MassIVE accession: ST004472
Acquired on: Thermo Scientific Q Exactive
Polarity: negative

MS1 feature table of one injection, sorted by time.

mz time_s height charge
166.014 168 8.0e4 -
772.508 168 6.3e4 -
435.045 168 6.2e4 -
200.092 168 6.1e4 -
157.087 168 6.0e4 -
94.951 168 5.9e4 -
105.960 168 5.8e4 -
132.868 169 3.1e5 -
165.055 169 1.9e5 -
132.045 169 1.2e5 -
299.259 169 1.2e5 -
409.273 169 1.1e5 -
436.291 169 9.8e4 -
155.082 169 9.3e4 -
136.863 169 8.6e4 -
209.067 169 8.2e4 -
203.082 169 7.9e4 -
144.111 169 7.6e4 -
194.855 169 7.2e4 -
132.082 169 7.0e4 -
355.168 169 6.4e4 -
141.067 169 6.0e4 -
100.933 169 5.8e4 -
493.123 169 5.7e4 -
183.004 169 4.9e4 -
467.102 169 4.6e4 -
208.934 169 3.6e5 -
238.944 169 2.6e5 -
301.005 169 1.6e5 -
210.931 169 1.6e5 -
373.295 169 1.1e5 -
445.186 169 1.1e5 -
336.898 169 1.1e5 -
385.178 169 9.4e4 -
171.102 169 7.3e4 -
95.010 169 5.9e4 -
259.731 169 5.9e4 -
110.024 169 5.8e4 -
302.005 169 5.3e4 -
84.009 169 5.0e4 -
96.960 169 5.0e4 -
132.929 169 4.8e4 -
171.832 169 4.7e4 -
117.055 169 4.6e4 -
180.041 169 4.6e4 -
391.055 169 4.3e4 -
213.784 170 1.1e5 -
149.060 170 9.6e4 -
269.088 170 6.4e4 -
206.009 170 5.9e4 -
186.077 170 5.4e4 -
199.134 170 4.4e4 -
246.982 170 4.3e4 -
462.351 170 4.1e4 -
101.024 171 1.7e5 -
112.985 171 1.5e5 -
137.024 171 7.9e4 -
130.931 171 6.2e4 -
114.019 171 5.9e4 -
161.108 171 4.9e4 -
191.107 171 4.7e4 -
163.015 171 3.9e4 -
196.025 171 1.0e5 -
255.171 171 8.2e4 -
213.015 171 6.3e4 -
145.050 171 5.8e4 -
286.912 171 5.1e4 -
318.167 171 4.7e4 -
93.009 171 4.6e4 -
169.098 172 2.7e5 -
182.046 172 2.3e5 -
107.050 172 7.4e4 -
136.863 172 6.2e4 -
454.051 172 5.7e4 -
512.289 172 4.9e4 -
418.601 172 4.5e4 -
193.910 172 4.1e4 -
142.087 172 2.1e5 -
491.358 173 3.6e5 1
150.009 173 9.5e4 -
138.056 173 6.8e4 -
405.285 173 5.4e4 -
157.040 173 4.8e4 -
325.165 173 4.5e4 -
494.332 173 4.1e4 -
174.056 173 4.2e5 -
190.051 173 3.5e5 1
218.046 173 1.6e5 1
272.883 173 4.3e4 -
301.060 174 6.4e4 -
136.015 175 6.1e4 -
136.026 175 7.2e4 -
242.038 175 6.7e4 -
195.033 175 5.6e4 -
466.301 176 5.6e4 -
177.996 176 4.3e4 -
129.092 177 1.7e5 -
217.062 177 9.3e4 -
122.024 177 5.3e4 -
146.024 178 3.4e5 1
154.014 178 2.8e5 1
151.040 178 9.8e4 -
380.032 178 5.2e4 -
181.035 178 5.0e4 -
121.072 179 4.8e4 -
146.061 180 1.1e5 1
219.106 180 8.3e4 -
139.007 180 7.6e4 -
95.010 180 5.8e4 -
100.004 180 6.6e4 -
311.150 180 6.2e4 -
139.015 182 3.8e4 -
885.548 182 4.0e4 1
108.045 184 7.0e4 -
251.013 184 1.2e5 1
766.538 184 8.9e4 1
150.002 184 5.7e4 -
166.051 185 4.4e4 -
242.176 186 7.7e4 -
248.080 186 4.5e4 2
181.077 186 1.0e5 -
136.040 186 7.5e4 -
136.891 186 5.3e4 -
157.998 187 2.5e5 -
98.025 187 2.1e5 -
134.894 187 1.5e5 -
92.025 187 1.4e5 -
167.061 187 1.0e5 -
71.013 187 6.1e4 -
84.020 187 5.3e4 -
123.045 187 3.8e4 -
208.934 187 2.7e5 -
172.040 187 2.4e5 1
137.024 187 1.2e5 -
210.931 187 1.0e5 -
149.024 187 8.9e4 -
113.035 187 4.7e4 -
224.067 187 4.1e4 -
85.029 188 1.6e5 -
241.073 188 1.1e5 1
239.032 188 1.0e5 -
167.020 188 8.9e4 -
222.052 188 8.2e4 -
250.981 188 6.5e4 -
235.181 188 5.8e4 -
313.094 188 3.8e4 -
87.045 189 3.2e5 1
149.001 189 2.1e5 -
91.022 189 1.2e5 -
93.034 189 1.1e5 -
242.007 189 6.8e4 -
286.912 189 5.0e4 -
135.031 189 4.9e4 -
225.007 189 4.6e4 -
170.082 189 4.1e4 -
125.900 189 2.7e5 -
125.899 189 1.9e5 -
224.165 189 1.7e5 1
158.124 190 2.3e5 -
236.953 190 8.5e4 -
95.010 190 7.3e4 -
242.103 190 6.7e4 -
106.041 190 5.3e4 -
237.950 190 4.2e4 -
194.905 191 1.5e5 -
127.897 191 1.0e5 -
94.951 191 8.5e4 -
221.030 191 5.8e4 -
105.989 191 3.7e5 -
99.006 191 2.5e5 -
232.924 192 1.4e5 -
135.050 192 5.8e4 -
142.020 192 4.3e4 -
196.994 192 3.9e5 -
313.931 192 2.1e5 -
166.983 192 1.4e5 -
174.954 192 9.5e4 -
215.837 192 9.0e4 -
320.047 192 5.8e4 -
100.985 192 5.4e4 -
102.038 192 4.4e4 -
156.944 192 4.4e4 -
178.983 192 4.4e4 -
111.020 193 6.7e4 -
204.970 193 4.6e4 -
157.997 194 2.7e5 -
278.000 194 2.4e5 -
217.003 194 4.1e4 -
232.979 194 1.8e5 -
96.977 194 1.8e5 -
181.009 194 9.1e4 -
254.961 194 7.3e4 -
109.040 194 6.1e4 -
310.902 194 5.6e4 -
355.978 194 3.9e4 -
148.906 195 1.6e5 -
173.957 195 1.4e5 -
165.894 195 7.2e4 -
203.869 195 6.1e4 -
155.947 196 6.8e4 -
176.983 196 5.1e4 -
305.023 196 4.9e4 -
125.035 196 4.5e4 -
149.944 197 7.9e4 -
205.867 197 6.1e4 -
80.940 197 5.3e4 -
119.035 197 5.3e4 -
103.956 197 3.8e4 -
163.896 197 7.2e4 -
194.939 197 5.9e4 -
113.022 197 5.5e4 -
114.897 197 3.8e4 -
94.951 198 8.0e4 -
80.893 198 5.8e4 -
186.973 198 5.2e4 -
217.835 198 4.3e4 -
197.994 198 4.2e4 -
338.976 198 3.8e4 -
146.908 199 3.5e5 -
108.996 200 3.2e5 -
157.053 200 1.2e5 -
171.847 200 2.1e5 -
330.861 200 2.0e5 1
294.931 200 1.7e5 -
296.929 200 1.7e5 -
95.010 200 8.1e4 -
80.940 200 6.5e4 -
100.022 200 4.1e4 -
147.946 201 1.7e5 -
182.824 201 6.8e4 -
253.883 201 5.7e4 -
114.975 201 3.9e4 -
169.017 202 7.5e4 -
111.009 202 8.4e4 -
94.951 203 7.0e4 -
158.039 203 4.7e4 -
158.083 203 4.1e4 -
157.942 203 4.0e4 -
256.879 203 4.0e4 -
222.764 203 1.9e5 -
303.681 203 1.6e5 -
305.679 203 8.4e4 -
220.766 203 8.1e4 -
164.043 203 6.5e4 -
115.939 203 6.1e4 -
255.881 203 5.6e4 -
270.751 203 3.9e4 -
301.683 204 1.3e5 -
80.940 204 4.9e4 -
299.685 204 4.0e4 -
224.762 205 1.4e5 -
94.951 205 7.7e4 -
80.893 205 6.1e4 -
114.897 205 4.2e4 -
190.087 205 3.6e5 -
143.990 205 1.6e5 -
159.000 205 9.8e4 -
78.896 205 5.5e4 -
158.038 206 6.6e4 -
116.050 206 6.4e4 -
118.004 206 5.0e4 -
95.010 207 6.5e4 -
78.896 207 3.9e4 -
160.067 208 3.6e5 -
143.990 208 2.0e5 -
144.101 208 1.6e5 -
157.053 208 1.5e5 -
160.065 208 1.4e5 -
259.731 208 6.4e4 -
78.941 208 3.9e4 -
257.733 208 7.3e4 -
191.090 209 4.4e4 -
283.111 209 4.0e4 -
143.990 209 2.0e5 -
115.003 209 4.0e4 -
144.100 210 2.3e5 1
87.045 210 1.9e5 -
169.040 210 9.9e4 -
156.065 210 7.7e4 -
176.071 210 2.8e5 -
131.069 210 1.5e5 -
156.045 210 7.3e4 -
281.248 211 1.4e5 1
176.817 211 6.4e4 -
169.077 211 6.3e4 -
144.101 212 2.4e5 -
157.053 212 1.6e5 -
132.045 212 1.5e5 -
130.931 212 6.8e4 -
255.104 212 6.5e4 -
309.170 212 5.5e4 -
94.951 213 6.7e4 -
241.073 213 6.1e4 -
145.042 213 6.6e4 -
218.082 213 6.6e4 -
215.082 213 4.2e4 -
148.906 214 1.2e5 -
257.239 214 8.9e4 -
157.077 215 4.8e4 -
121.004 215 4.6e4 -
269.248 216 7.9e4 1
361.064 216 7.4e4 -
447.134 217 1.5e5 1
257.239 217 1.3e5 -
255.362 217 1.2e5 1
95.010 217 5.3e4 -
143.990 218 2.6e5 -
130.059 218 2.1e5 -
255.102 218 1.4e5 1
146.061 218 1.1e5 -
159.000 218 7.7e4 -
129.009 218 4.4e4 -
225.139 219 4.2e4 -
248.997 220 1.6e5 -
135.045 220 1.2e5 -
414.301 220 1.1e5 1
96.960 220 5.0e4 -
129.103 220 4.1e4 -
120.045 221 8.8e4 -
188.905 221 5.7e4 -
157.053 221 9.5e4 -
144.100 222 1.5e5 -
211.036 222 5.6e4 -
315.254 222 5.3e4 -
158.999 222 5.0e4 -
92.050 223 1.8e5 -
96.960 223 7.7e4 -
94.951 223 4.6e4 -
94.951 224 4.2e4 -
143.991 224 1.3e5 -
293.335 226 3.8e4 -
154.014 226 3.8e4 -
157.998 227 3.6e5 -
356.171 228 2.7e5 1
264.008 228 1.4e5 1
241.217 228 1.2e5 1
220.146 228 7.1e4 -
92.025 228 4.6e4 -
293.015 228 4.1e4 -
200.092 228 3.9e4 -
158.124 229 3.1e5 -
144.100 229 9.7e4 -
158.125 231 2.0e5 -
148.906 235 6.2e4 -
157.998 236 1.9e5 -
158.125 236 1.8e5 -
181.077 236 1.5e5 -
143.991 236 3.9e4 -
214.055 237 6.3e4 1
158.124 240 2.0e5 -
221.104 244 1.2e5 -
276.931 244 1.0e5 -
95.010 244 8.1e4 -
282.073 244 8.1e4 -
187.107 244 7.0e4 -
205.159 244 6.4e4 -
200.119 244 4.8e4 -
161.108 244 4.6e4 -
167.061 245 3.4e5 1
146.966 245 3.2e5 -
198.954 245 1.2e5 -
155.027 245 7.0e4 -
186.077 245 5.9e4 -
159.009 245 5.3e4 -
257.925 245 4.1e4 -
357.937 245 4.1e4 -
118.030 247 2.1e5 -
401.087 247 1.8e5 1
258.921 247 1.7e5 -
223.028 247 1.6e5 -
94.951 247 1.1e5 -
214.108 247 8.9e4 -
81.046 247 8.9e4 -
124.984 247 4.2e4 -
101.981 247 3.8e4 -
249.088 248 1.1e5 -
105.979 248 9.5e4 -
167.019 248 9.0e4 -
339.927 248 7.5e4 -
301.119 248 7.3e4 -
98.949 248 7.1e4 -
145.087 248 6.9e4 -
134.973 248 6.1e4 -
215.119 248 3.9e4 -
95.980 250 4.3e5 -
196.994 250 3.7e5 -
203.082 250 3.1e5 -
239.059 250 3.1e5 1
96.977 250 2.9e5 -
176.071 250 1.8e5 -
120.016 250 1.4e5 -
232.979 250 1.4e5 -
313.078 250 9.6e4 -
105.046 250 9.3e4 -
96.985 250 7.5e4 -
139.007 250 6.9e4 -
153.067 250 6.9e4 -
222.990 250 6.7e4 -
77.969 250 6.6e4 -
221.030 250 5.1e4 -
